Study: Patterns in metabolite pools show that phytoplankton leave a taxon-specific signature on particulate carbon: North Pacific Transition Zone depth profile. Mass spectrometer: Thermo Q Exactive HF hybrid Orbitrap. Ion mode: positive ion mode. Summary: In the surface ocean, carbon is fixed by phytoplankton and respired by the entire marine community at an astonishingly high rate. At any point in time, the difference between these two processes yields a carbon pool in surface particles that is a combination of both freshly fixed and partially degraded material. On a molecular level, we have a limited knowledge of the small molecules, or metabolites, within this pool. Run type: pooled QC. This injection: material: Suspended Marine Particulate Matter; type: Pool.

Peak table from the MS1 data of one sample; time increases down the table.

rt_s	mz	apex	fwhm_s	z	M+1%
590	124.044	7.5e4	9	-	-
590	102.034	6.5e4	15	-	-
590	98.061	4.5e4	15	-	-
591	135.454	1.9e5	11	-	-
591	189.123	1.2e5	10	-	-
591	132.495	8.8e4	11	-	-
591	195.121	8.0e4	81	-	-
591	391.284	6.6e4	80	-	-
591	233.124	6.0e4	10	-	-
591	136.022	5.3e4	11	-	-
592	225.090	1.1e5	16	-	-
592	112.076	6.1e4	12	-	-
592	87.045	4.9e4	6	-	-
592	401.248	4.5e4	12	-	-
592	175.098	4.3e4	9	-	-
593	149.109	2.7e5	35	-	-
593	123.044	1.2e5	13	-	-
593	311.068	8.2e4	32	-	-
593	287.933	3.9e4	14	-	-
593	127.070	3.3e4	4	-	-
594	168.077	4.2e4	10	-	-
594	168.113	4.2e4	8	-	-
594	119.050	3.7e4	8	-	-
595	119.083	4.6e4	7	-	-
595	199.181	4.6e4	13	-	-
597	134.072	3.8e4	7	-	-
597	147.100	2.1e5	33	-	-
597	81.045	8.4e4	45	-	-
597	148.097	8.0e4	7	-	-
597	165.071	7.7e4	6	-	-
597	108.081	5.1e4	16	-	-
598	157.170	1.6e5	38	-	-
598	164.126	5.3e4	14	-	-
599	102.075	3.9e4	11	-	-
599	592.204	3.9e4	8	-	-
600	176.128	7.7e4	10	-	-
600	120.066	6.1e4	8	-	-
600	157.097	5.4e4	13	-	-
601	155.011	2.8e5	7	-	-
601	184.108	6.8e4	14	-	-
